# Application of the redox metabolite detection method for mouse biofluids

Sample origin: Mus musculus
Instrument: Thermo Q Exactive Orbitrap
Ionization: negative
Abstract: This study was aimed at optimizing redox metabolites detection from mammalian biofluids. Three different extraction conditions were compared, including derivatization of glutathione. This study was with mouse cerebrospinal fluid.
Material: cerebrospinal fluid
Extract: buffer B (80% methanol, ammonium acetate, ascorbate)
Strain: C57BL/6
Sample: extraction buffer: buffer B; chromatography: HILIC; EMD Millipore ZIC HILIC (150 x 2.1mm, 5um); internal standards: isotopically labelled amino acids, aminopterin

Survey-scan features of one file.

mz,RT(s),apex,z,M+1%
94.981,6,2.4e6,-,-
115.076,20,3.5e5,-,-
394.966,20,2.9e5,-,-
121.030,20,2.9e5,-,-
91.022,21,8.4e5,-,-
143.108,21,6.6e5,-,-
94.981,24,2.4e6,-,-
115.077,29,3.4e5,-,-
121.030,29,2.9e5,-,-
94.981,39,2.3e6,-,-
91.022,50,8.1e5,-,-
143.108,56,6.1e5,-,-
91.022,59,7.9e5,-,-
115.077,59,3.5e5,-,-
135.972,61,1.1e6,-,-
94.981,65,2.5e6,-,-
91.022,65,8.0e5,-,-
94.981,74,2.4e6,-,-
91.022,74,7.9e5,-,-
89.025,76,2.4e5,-,-
143.108,79,6.2e5,-,-
94.981,80,2.5e6,-,-
76.970,80,2.4e5,-,-
91.022,91,7.6e5,-,-
76.970,94,2.4e5,-,-
94.982,95,2.3e6,-,-
135.973,98,1.1e6,-,-
121.031,98,3.0e5,-,-
94.983,100,2.8e6,-,-
325.193,100,6.2e5,-,-
121.033,101,2.6e5,-,-
219.181,103,1.4e6,-,-
91.024,103,9.1e5,-,-
165.045,103,2.6e5,-,-
94.982,107,2.6e6,-,-
115.078,109,3.4e5,-,-
89.026,109,2.4e5,-,-
298.946,112,6.1e6,1,4
374.248,115,5.6e5,1,24
91.023,118,8.1e5,-,-
121.030,119,2.8e5,-,-
94.981,121,2.5e6,-,-
185.156,124,2.7e5,1,12
157.125,125,1.1e6,1,9
76.971,125,2.5e5,-,-
171.140,128,5.6e6,1,11
165.042,128,7.4e5,1,4
255.234,130,1.9e6,1,18
281.250,130,1.3e6,1,19
253.219,130,4.6e5,1,18
283.266,130,4.3e5,1,20
265.149,130,3.5e5,-,-
339.202,130,3.3e5,-,-
315.038,130,2.6e5,-,-
279.235,130,2.6e5,-,-
94.981,131,2.7e6,-,-
143.109,131,1.0e6,1,8
115.077,133,3.3e5,-,-
76.970,133,2.6e5,-,-
94.981,136,2.6e6,-,-
347.064,137,3.7e5,1,17
94.981,137,2.7e6,-,-
135.031,137,2.5e5,-,-
199.171,139,5.1e5,-,-
215.021,140,2.1e6,1,9
143.109,140,9.0e5,-,-
129.093,140,4.9e5,-,-
228.016,141,1.0e6,1,10
311.171,141,4.4e5,-,-
228.053,142,3.3e5,1,11
76.970,142,2.6e5,-,-
121.030,143,3.0e5,-,-
216.053,143,2.7e5,-,-
94.981,145,2.7e6,-,-
212.021,145,2.4e5,-,-
115.077,146,1.3e6,1,6
135.972,146,9.5e5,-,-
303.037,146,9.3e5,1,12
129.056,146,5.9e5,1,6
241.036,146,3.5e5,1,12
241.219,146,3.2e5,-,-
201.041,148,9.7e5,1,7
240.052,148,9.5e5,1,10
89.025,148,2.6e5,-,-
298.944,149,4.0e5,-,-
273.026,149,2.4e5,1,11
190.976,151,2.4e5,-,-
394.967,152,5.4e5,1,16
151.041,158,3.0e5,1,10
185.010,160,3.1e6,1,8
275.042,160,1.5e6,1,12
101.025,164,1.2e6,1,4
76.970,164,2.4e5,-,-
245.031,166,1.7e6,1,10
256.047,166,6.1e5,1,11
91.022,167,1.0e6,-,-
94.981,169,2.6e6,-,-
125.036,169,9.9e5,1,5
305.053,170,3.5e5,-,-
219.177,172,1.5e6,-,-
143.108,172,6.8e5,-,-
98.001,175,3.0e5,-,-
157.008,175,2.9e5,-,-
121.030,176,4.1e5,-,-
101.061,176,3.6e5,1,7
91.022,179,8.5e5,1,3
157.009,179,5.2e5,-,-
157.008,179,3.8e5,-,-
157.021,179,3.5e5,-,-
76.970,179,2.7e5,-,-
273.026,181,3.4e5,1,16
157.015,181,5.5e7,1,7
94.981,181,2.8e6,-,-
325.186,181,5.6e5,-,-
105.020,182,9.1e5,1,4
115.077,182,3.7e5,-,-
157.022,182,3.2e5,-,-
91.022,184,9.7e5,-,-
130.932,184,2.5e5,-,-
187.025,185,3.4e6,1,8
174.041,185,1.1e6,-,-
152.983,185,6.9e5,-,-
111.009,185,4.7e5,-,-
158.010,185,3.9e5,-,-
129.020,185,3.8e5,-,-
114.937,185,3.0e5,-,-
117.056,185,2.7e5,-,-
130.932,188,2.9e5,-,-
205.036,188,2.8e5,1,11
91.023,190,8.5e5,-,-
171.140,190,3.4e5,-,-
143.109,191,6.1e5,-,-
115.077,191,3.4e5,-,-
117.056,191,3.4e5,1,6
215.021,193,2.9e6,1,9
185.010,193,1.3e6,1,9
152.984,193,1.0e6,1,6
187.026,194,8.8e6,1,8
111.009,194,9.8e5,1,5
157.124,194,6.0e5,-,-
91.023,196,8.4e5,-,-
111.009,197,9.3e5,-,-
111.010,199,7.5e5,-,-
121.030,199,2.9e5,-,-
261.027,199,2.4e5,1,15
94.982,201,2.7e6,-,-
91.023,202,8.6e5,-,-
183.068,202,2.8e5,1,12
157.017,204,1.3e6,-,-
143.110,204,6.1e5,-,-
259.051,204,5.4e5,1,11
188.023,204,5.3e5,1,6
94.983,205,2.7e6,-,-
115.079,205,3.0e5,-,-
212.025,207,3.8e5,1,9
111.011,208,2.6e5,-,-
76.972,208,2.4e5,-,-
171.142,210,3.3e5,-,-
124.990,210,3.3e5,-,-
121.032,210,3.0e5,-,-
165.044,210,2.7e5,-,-
89.026,211,1.0e6,1,3
135.973,211,8.4e5,1,3
117.021,211,6.2e5,1,7
187.017,211,2.7e5,-,-
255.235,213,2.0e6,-,-
185.000,213,1.1e6,-,-
185.028,213,1.0e6,1,9
283.266,213,4.9e5,1,21
94.983,214,3.1e6,-,-
117.022,214,7.8e5,-,-
87.047,214,2.9e5,-,-
76.972,214,2.8e5,-,-
99.011,214,2.4e5,-,-
89.027,216,1.0e6,-,-
135.033,216,8.7e5,1,5
152.986,216,8.3e5,1,9
143.111,216,6.6e5,-,-
157.126,216,6.3e5,-,-
161.012,216,4.9e5,1,7
115.079,216,3.7e5,-,-
91.024,217,8.4e5,-,-
185.006,219,2.1e6,-,-
219.180,219,1.4e6,-,-
241.222,219,3.0e5,-,-
185.031,219,3.0e5,-,-
281.251,220,1.2e6,-,-
393.015,220,4.0e5,1,15
256.238,220,3.6e5,-,-
279.235,220,2.7e5,-,-
124.989,222,8.9e5,1,8
91.023,222,8.1e5,-,-
325.186,222,4.2e5,-,-
76.971,222,2.5e5,-,-
185.011,223,4.0e7,1,8
157.015,223,6.1e5,-,-
115.078,223,3.6e5,-,-
117.021,223,3.5e5,-,-
143.109,226,6.8e5,-,-
227.203,226,6.4e5,-,-
199.171,226,5.3e5,-,-
185.023,226,4.2e5,-,-
185.001,226,3.9e5,-,-
127.005,228,3.9e5,1,5
100.987,229,2.3e5,-,-
115.077,231,3.3e5,-,-
273.027,232,3.9e5,1,13
91.023,232,8.1e5,-,-
75.009,234,2.8e6,-,-
331.033,237,8.3e5,-,-
175.026,237,3.7e5,-,-
111.020,238,2.9e5,-,-
156.031,240,3.1e5,-,-
75.009,241,6.0e6,-,-
89.025,241,4.8e5,-,-
103.040,241,4.3e5,-,-
103.004,243,2.6e6,1,4
75.009,247,6.0e6,1,3
94.981,247,3.0e6,-,-
135.031,247,2.8e5,-,-
91.022,249,8.6e5,-,-
72.993,252,5.2e5,-,-
89.025,255,1.2e6,1,3
133.015,255,2.6e5,-,-
218.104,258,9.5e5,1,10
117.020,258,6.9e5,1,4
221.031,258,3.0e5,1,8
94.981,261,3.1e6,-,-
91.023,261,8.5e5,-,-
115.077,261,3.5e5,-,-
147.031,261,2.9e5,-,-
265.150,264,3.5e5,-,-
143.109,267,6.4e5,-,-
129.020,276,3.2e5,-,-
215.069,276,2.5e5,1,11
173.010,280,6.2e5,1,7
181.052,280,4.0e5,1,13
143.108,282,5.7e5,-,-
76.970,282,3.1e5,-,-
94.981,283,3.1e6,-,-
186.042,283,1.7e6,-,-
91.022,283,9.1e5,-,-
202.036,283,2.7e5,1,8
112.052,283,2.6e5,-,-
135.971,285,1.1e6,-,-
157.124,288,6.4e5,-,-
164.072,288,6.3e5,-,-
89.025,288,6.0e5,-,-
115.077,288,3.5e5,-,-
121.030,288,3.0e5,-,-
219.177,290,1.5e6,-,-
174.099,293,9.8e5,-,-
89.025,294,3.0e6,1,7
164.072,294,6.5e5,1,10
121.030,296,2.9e5,-,-
129.020,296,2.5e5,-,-
135.971,297,1.0e6,-,-
143.108,297,6.2e5,-,-
115.077,297,3.6e5,1,9
89.025,299,1.7e7,-,-
89.025,303,4.4e7,1,2
143.108,303,6.0e5,-,-
115.077,303,3.3e5,-,-
121.030,303,2.7e5,-,-
89.022,305,8.6e5,-,-
165.042,305,2.4e5,-,-
89.034,308,2.5e5,-,-
200.022,309,4.9e6,1,8
187.043,309,4.9e6,1,6
90.028,309,1.8e6,-,-
156.031,309,1.8e6,-,-
186.047,309,1.3e6,-,-
91.023,309,7.9e5,-,-
124.005,309,5.3e5,1,5
121.031,309,2.7e5,-,-
91.029,311,3.6e5,-,-
221.014,311,3.4e5,-,-
89.028,312,5.1e6,-,-
187.054,312,5.8e5,-,-
200.033,312,3.5e5,-,-
89.026,314,5.3e7,-,-
285.002,314,2.8e5,-,-
103.041,314,2.7e5,-,-
128.037,314,2.4e5,-,-
187.044,315,7.2e6,-,-
89.030,315,2.9e6,-,-
156.032,315,2.0e6,-,-
89.032,315,1.3e6,-,-
311.172,315,4.5e5,-,-
115.078,315,3.7e5,-,-
220.182,315,2.5e5,-,-
255.235,316,1.7e6,-,-
283.267,316,3.8e5,1,23
89.026,317,5.9e7,1,4
94.982,317,3.2e6,-,-
281.250,317,1.0e6,-,-
157.125,317,6.4e5,-,-
221.015,317,6.3e5,-,-
143.109,317,6.1e5,-,-
227.204,317,5.2e5,1,18
129.021,317,2.5e5,-,-
103.041,318,3.2e5,-,-
76.971,318,3.0e5,-,-
241.219,318,2.7e5,1,18
94.981,320,3.1e6,-,-
89.019,320,7.6e5,-,-
89.036,320,7.4e5,-,-
91.030,320,4.1e5,-,-
89.038,320,4.1e5,-,-
89.012,320,2.7e5,-,-
89.026,321,5.9e7,-,-
76.970,321,2.4e5,-,-
253.219,324,3.8e5,-,-
115.078,324,3.8e5,-,-
121.031,324,2.8e5,-,-
100.987,324,2.6e5,-,-
89.026,329,2.0e7,1,4
115.078,330,3.4e5,-,-
130.089,330,3.2e5,-,-
89.023,332,2.5e5,-,-
137.106,333,7.0e5,-,-
130.089,333,4.0e5,-,-
146.968,333,2.9e5,-,-
135.972,335,1.0e6,-,-
394.970,335,4.6e5,1,12
89.025,336,6.5e6,-,-
115.077,341,3.4e5,-,-
91.023,342,5.4e5,-,-
128.036,342,3.8e5,-,-
121.030,342,2.7e5,-,-
94.981,344,1.8e6,-,-
325.187,345,4.9e5,-,-
135.973,347,9.7e5,-,-
121.031,348,2.7e5,-,-
94.982,350,2.7e6,-,-
89.026,350,2.5e6,-,-
91.023,350,7.6e5,1,3
137.106,350,4.9e5,-,-
115.078,350,3.6e5,-,-
394.970,351,4.9e5,1,15
128.037,351,9.1e5,1,6
140.001,351,2.4e5,-,-
269.085,354,1.6e6,-,-
255.240,354,1.2e6,-,-
127.006,354,2.6e5,-,-
94.982,356,2.9e6,-,-
89.026,356,2.1e6,-,-
91.024,356,7.9e5,-,-
137.107,357,7.0e5,-,-
143.109,357,6.3e5,-,-
269.081,359,1.9e6,-,-
89.025,359,1.9e6,-,-
254.018,359,2.4e5,1,6
124.989,360,5.2e5,-,-
187.032,360,3.0e5,-,-
394.969,362,6.4e5,1,17
115.077,363,3.4e5,-,-
219.177,365,1.5e6,-,-
127.004,365,1.1e6,-,-
135.972,365,9.8e5,-,-
157.124,365,6.2e5,-,-
129.020,365,3.9e5,-,-
171.140,365,3.0e5,-,-
121.031,365,3.0e5,-,-
124.992,366,6.1e6,-,-
394.968,366,1.1e6,1,17
91.023,366,8.2e5,-,-
111.009,366,3.9e5,-,-
126.988,366,3.4e5,-,-
159.031,366,2.8e5,-,-
148.986,366,2.4e5,-,-
339.203,368,2.9e5,-,-
94.981,369,2.9e6,-,-
91.022,369,8.1e5,-,-
124.992,371,7.6e6,-,-
127.004,371,1.3e6,1,6
203.084,372,4.0e5,1,15
76.970,372,2.8e5,-,-
111.009,374,5.6e5,-,-
148.986,374,3.5e5,-,-
187.026,375,3.6e7,1,8
124.992,375,9.2e6,1,2
154.999,375,5.6e6,1,7
169.015,375,2.7e6,1,7
375.059,375,5.3e5,1,16
186.018,375,4.7e5,-,-
265.150,375,3.5e5,1,16
397.041,375,3.3e5,1,13
335.007,375,3.0e5,-,-
394.967,377,1.1e6,1,19
159.031,377,3.6e5,1,7
135.972,378,1.1e6,1,3
187.018,378,6.3e5,-,-
143.108,378,6.2e5,-,-
187.016,378,5.6e5,-,-
111.009,378,5.0e5,1,7
187.034,378,4.8e5,-,-
124.994,378,3.9e5,-,-
187.037,378,3.5e5,-,-
76.970,378,2.7e5,-,-
